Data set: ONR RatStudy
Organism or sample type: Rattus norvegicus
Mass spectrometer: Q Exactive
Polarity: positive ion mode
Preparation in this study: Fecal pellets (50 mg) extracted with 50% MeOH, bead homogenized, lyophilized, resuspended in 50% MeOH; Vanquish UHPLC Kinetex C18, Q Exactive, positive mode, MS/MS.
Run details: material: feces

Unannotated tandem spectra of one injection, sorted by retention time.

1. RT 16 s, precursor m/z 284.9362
70.066 5
72.081 3
80.948 9
84.081 6
96.922 20
110.071 3
112.896 100
114.103 4
114.893 15
116.891 9
123.055 5
149.993 18
190.989 4
222.086 5
227.104 5
244.015 3
262.026 8

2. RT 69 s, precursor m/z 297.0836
70.065 3
84.081 4
84.960 3
87.044 3
122.071 8
136.062 100
232.928 9
237.124 8
244.885 3
281.054 4
283.029 14

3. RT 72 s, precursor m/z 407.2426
57.070 12
70.065 8
70.088 7
81.051 6
84.081 8
149.023 17
260.048 8
400.363 7
403.657 8
407.240 100

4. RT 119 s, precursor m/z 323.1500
70.065 4
72.081 3
74.990 8
83.049 14
84.081 3
86.097 4
122.071 6
131.053 100
132.056 6
181.097 17
193.109 69
194.111 8
296.196 6
323.150 6

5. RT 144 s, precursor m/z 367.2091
81.070 47
86.096 50
93.070 34
95.086 54
105.070 47
107.086 45
119.086 62
121.101 35
126.092 68
131.086 40
133.101 40
143.085 24
145.101 45
147.117 42
157.101 45
159.117 35
171.117 27
173.129 72
175.112 24
183.116 31
201.126 24
249.164 39
267.174 69
268.151 27
269.191 30
285.186 29
295.169 35
295.205 57
312.203 35
313.178 50
313.215 55
331.189 31
331.227 45
349.200 24
349.237 40
367.210 100

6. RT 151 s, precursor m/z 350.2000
81.070 68
86.097 90
93.070 49
95.086 59
105.070 70
107.085 70
109.101 42
119.086 77
120.081 38
121.101 58
131.086 51
133.101 54
135.117 35
143.086 36
145.101 77
147.117 100
157.101 45
157.134 94
159.117 41
175.111 35
185.130 46
197.133 34
225.163 35
241.098 41
251.180 40
267.174 43
269.190 56
285.185 45
287.199 51
295.205 46
313.216 64
315.195 50
331.190 75
331.227 69
333.205 36
350.201 32

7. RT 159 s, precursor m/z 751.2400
51.900 5
70.066 6
85.959 7
126.092 10
144.811 6
180.103 33
202.168 7
297.123 67
298.128 10
303.171 13
464.219 100
465.222 28
526.908 7
573.069 7
589.305 39
605.608 7
626.143 12

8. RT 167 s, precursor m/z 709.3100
83.086 4
89.060 7
126.091 8
133.086 7
166.086 3
180.102 16
181.106 4
251.085 3
359.160 11
361.176 8
377.171 100
378.176 20
466.236 8
484.244 4
502.255 53
503.260 19

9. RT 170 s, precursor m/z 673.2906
180.102 3
271.144 3
285.159 5
343.166 35
344.173 100
345.177 16
469.257 5
548.205 4
673.291 15

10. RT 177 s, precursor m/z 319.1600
124.076 5
148.076 93
149.079 9
166.086 100
167.090 9
176.071 4
194.081 56
195.085 7
231.150 4
259.144 4
273.160 27
274.163 5
291.170 4
301.154 17
302.157 4
319.164 4

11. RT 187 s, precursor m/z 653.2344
180.102 3
333.063 81
334.065 11
343.163 100
344.166 19

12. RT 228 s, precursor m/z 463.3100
75.027 65
81.070 83
93.070 60
95.086 90
105.070 46
107.086 75
109.101 75
119.085 62
121.101 55
123.117 44
133.101 46
135.116 39
145.101 45
147.117 58
157.101 41
159.117 58
161.133 34
171.117 38
173.132 46
175.112 37
185.133 35
199.148 33
275.163 65
279.210 35
297.220 46
391.261 50
409.185 75
409.269 68
410.186 33
427.195 100
427.277 89
428.199 35
428.282 37
445.294 77
446.295 33
463.312 44

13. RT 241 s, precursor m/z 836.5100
81.070 4
180.103 7
267.174 4
288.155 3
313.179 6
331.190 24
332.195 4
337.176 27
355.188 72
355.245 13
356.193 14
371.159 3
429.259 6
434.256 3
443.315 6
485.532 4
487.303 6
503.336 16
504.311 100
505.309 47
519.183 3
562.915 4

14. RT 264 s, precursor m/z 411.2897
67.055 26
69.070 26
81.070 69
83.086 25
93.070 33
95.086 79
105.070 47
107.086 59
109.101 57
113.096 24
119.086 41
121.101 58
123.117 31
131.085 33
133.101 41
135.117 34
145.101 42
147.117 54
149.096 26
157.101 66
159.117 48
161.133 45
169.101 21
171.117 25
173.132 14
175.112 20
175.148 32
183.117 24
187.148 30
197.133 32
201.164 28
209.133 39
211.149 36
225.164 20
356.267 59
393.278 100

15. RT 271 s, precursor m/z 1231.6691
224.060 9
242.070 3
331.133 12
349.144 100
350.147 12
367.154 32
368.159 3
385.143 10
456.217 11
510.228 15
635.313 8

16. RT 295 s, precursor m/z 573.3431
81.070 5
95.086 4
109.101 5
123.117 3
140.068 9
146.058 17
148.073 23
180.103 4
202.084 100
203.088 9
281.161 7
315.167 64
316.171 12
327.167 34
328.170 7
573.342 20

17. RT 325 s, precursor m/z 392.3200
69.070 3
81.070 6
95.086 5
107.049 21
109.101 4
133.065 4
137.060 100
138.063 12
149.023 7
151.075 6
161.096 5
163.075 19
165.091 76
166.094 12
168.102 16
175.112 3
177.091 95
178.094 17
191.107 32
192.110 6
205.123 3
355.264 5
373.274 14
374.274 5
392.319 4

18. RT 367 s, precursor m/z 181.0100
98.961 7
111.968 7
116.972 100
125.972 5
136.076 4
139.098 7
139.988 95
140.082 4
140.996 14
164.082 11

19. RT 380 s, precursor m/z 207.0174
59.050 15
73.065 82
89.060 3
115.964 100
124.087 3
133.975 26
148.087 4
149.071 15
156.991 10
165.114 33
165.991 14
166.097 15
184.001 19
191.143 3

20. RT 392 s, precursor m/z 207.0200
59.050 7
73.065 34
115.964 100
133.975 31
149.071 4
156.991 6
165.113 10
165.991 11
166.098 7
184.001 14

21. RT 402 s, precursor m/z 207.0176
59.050 4
73.065 26
115.964 100
133.975 28
149.071 6
156.991 7
165.114 10
165.991 12
166.098 5
184.001 16

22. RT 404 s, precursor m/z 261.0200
121.966 3
123.878 3
152.984 16
160.042 3
170.995 19
176.001 51
177.004 3
178.987 5
194.011 100
195.015 8
219.990 6
238.002 29

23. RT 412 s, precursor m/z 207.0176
59.050 5
73.065 31
115.964 100
124.087 4
133.975 34
149.071 6
156.991 6
165.114 11
165.991 15
166.097 6
184.002 17

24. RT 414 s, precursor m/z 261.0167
121.966 5
122.060 4
146.964 4
152.984 17
170.995 21
176.001 53
178.987 4
194.011 100
195.015 11
218.029 4
219.992 4
234.078 6
238.001 30
245.022 3

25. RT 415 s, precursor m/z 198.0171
74.097 53
74.938 4
83.086 4
100.076 13
115.964 100
116.972 10
131.995 4
133.975 43
156.991 9
158.154 16
175.985 4

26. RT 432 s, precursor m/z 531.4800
119.085 23
140.014 5
235.979 7
427.169 5
497.904 6
531.487 100

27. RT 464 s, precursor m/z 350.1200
121.966 4
227.036 7
228.020 3
229.014 5
268.062 100
269.065 13
309.088 42
310.093 7

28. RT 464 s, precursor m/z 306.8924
57.935 15
113.964 16
116.972 14
124.087 8
139.988 9
141.959 10
155.974 5
159.969 11
182.888 9
186.884 8
199.891 10
204.873 7
204.895 4
208.883 45
226.878 10
226.896 60
227.895 4
230.874 16
236.878 28
242.873 43
244.889 23
254.889 32
255.881 64
258.886 8
259.887 11
260.884 81
261.885 12
264.873 100
265.875 10
266.873 40
278.897 5
282.883 46
283.873 18
284.882 25
287.887 4
305.304 7

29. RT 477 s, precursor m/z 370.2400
73.047 6
91.057 20
124.087 100
129.055 5
147.065 6
247.166 5
285.010 11
355.069 6

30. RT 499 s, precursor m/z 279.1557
57.070 24
79.054 3
84.960 7
149.023 100
150.026 7
167.034 3
213.922 25
231.933 3
237.908 3
256.883 4
256.908 3
